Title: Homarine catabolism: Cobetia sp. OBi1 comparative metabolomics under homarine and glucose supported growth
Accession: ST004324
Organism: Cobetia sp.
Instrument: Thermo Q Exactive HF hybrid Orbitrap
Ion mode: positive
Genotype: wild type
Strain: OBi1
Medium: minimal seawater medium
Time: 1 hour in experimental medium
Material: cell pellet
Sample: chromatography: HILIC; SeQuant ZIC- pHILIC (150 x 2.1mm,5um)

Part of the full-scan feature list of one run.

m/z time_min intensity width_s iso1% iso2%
134.096 19.83 8.6e3 49 - -
456.027 19.83 8.4e3 35 - -
77.039 19.83 7.6e3 38 - -
273.960 19.84 8.9e3 52 - -
316.044 19.84 8.3e3 49 - -
250.051 19.84 8.3e3 17 - -
156.150 19.84 7.7e3 35 - -
317.078 19.86 1.0e4 115 - -
204.913 19.86 1.0e4 27 - -
339.345 19.86 8.4e3 57 - -
150.091 19.86 7.6e3 35 - -
188.128 19.88 9.2e3 192 - -
273.254 19.88 9.0e3 9 - -
478.865 19.88 8.5e3 22 - -
151.097 19.88 7.6e3 12 - -
126.055 19.91 8.4e3 37 - -
179.064 19.93 9.0e3 30 - -
119.061 19.93 7.8e3 21 - -
85.040 19.95 9.2e3 26 - -
193.134 20.00 8.0e3 48 - -
158.922 20.00 7.9e3 41 - -
111.081 20.07 8.6e3 81 - -
129.957 20.10 9.3e3 137 - -
274.910 20.10 8.5e3 51 - -
130.050 20.12 6.6e4 5 - -
144.079 20.12 1.4e4 5 - -
148.112 20.12 9.4e3 34 - -
224.100 20.12 8.1e3 20 - -
147.076 20.14 3.0e4 5 - -
222.921 20.14 1.0e4 236 - -
296.918 20.14 9.2e3 35 - -
536.863 20.15 1.0e4 78 - -
165.030 20.17 8.6e3 49 - -
339.345 20.26 8.3e3 62 - -
273.960 20.29 1.1e4 9 - -
258.916 20.31 8.1e3 25 - -
257.968 20.31 7.6e3 44 - -
300.885 20.33 8.7e3 126 - -
166.071 20.38 9.0e3 124 - -
145.085 20.40 2.0e4 10 - -
204.913 20.40 1.1e4 24 - -
129.102 20.40 8.2e3 65 - -
183.078 20.43 1.1e4 45 - -
167.068 20.43 8.0e3 66 - -
114.559 20.45 8.3e3 10 - -
153.090 20.54 6.4e4 4 - -
181.011 20.54 6.1e4 5 - -
286.113 20.54 5.7e4 5 - -
73.077 20.54 5.4e4 4 - -
291.069 20.54 5.4e4 4 - -
80.948 20.54 4.4e4 18 - -
201.135 20.54 4.3e4 5 - -
183.965 20.54 3.5e4 6 - -
224.979 20.54 2.9e4 16 - -
244.024 20.54 2.8e4 7 - -
180.894 20.54 2.3e4 16 - -
155.087 20.54 1.9e4 6 - -
99.067 20.54 1.7e4 5 - -
82.945 20.54 1.6e4 8 - -
145.097 20.54 1.2e4 44 - -
128.082 20.54 1.2e4 29 - -
156.102 20.54 9.1e3 61 - -
227.008 20.54 8.6e3 78 - -
166.014 20.55 1.0e4 21 - -
536.864 20.62 1.0e4 7 - -
300.885 20.62 7.8e3 7 - -
412.888 20.62 7.7e3 8 - -
220.133 20.64 7.7e3 5 - -
183.078 20.66 9.0e3 8 - -
187.978 20.66 8.5e3 25 - -
117.114 20.71 2.2e4 7 - -
229.072 20.71 9.2e3 90 - -
240.142 20.71 8.2e3 8 - -
212.074 20.72 5.3e4 20 11 -
223.945 20.72 2.2e4 10 - -
120.081 20.72 1.3e4 17 - -
222.911 20.72 1.2e4 40 - -
204.913 20.72 1.2e4 5 - -
126.103 20.72 9.6e3 8 - -
137.071 20.72 7.9e3 12 - -
166.098 20.72 7.8e3 25 - -
136.062 20.74 6.4e4 5 - -
96.056 20.74 4.5e4 19 - -
112.087 20.74 3.0e4 6 - -
120.056 20.74 2.8e4 21 - -
85.051 20.74 2.4e4 18 - -
144.066 20.74 2.3e4 8 - -
230.085 20.74 2.3e4 4 - -
107.061 20.74 2.2e4 18 - -
273.127 20.74 1.3e4 21 - -
135.066 20.74 1.2e4 7 - -
108.045 20.74 1.0e4 11 - -
77.039 20.74 9.9e3 21 - -
132.077 20.74 9.4e3 14 - -
116.082 20.74 8.3e3 9 - -
96.053 20.74 8.2e3 22 - -
317.078 20.78 8.4e3 36 - -
134.096 20.78 7.8e3 39 - -
277.098 20.79 8.7e3 17 - -
70.041 20.79 8.4e3 18 - -
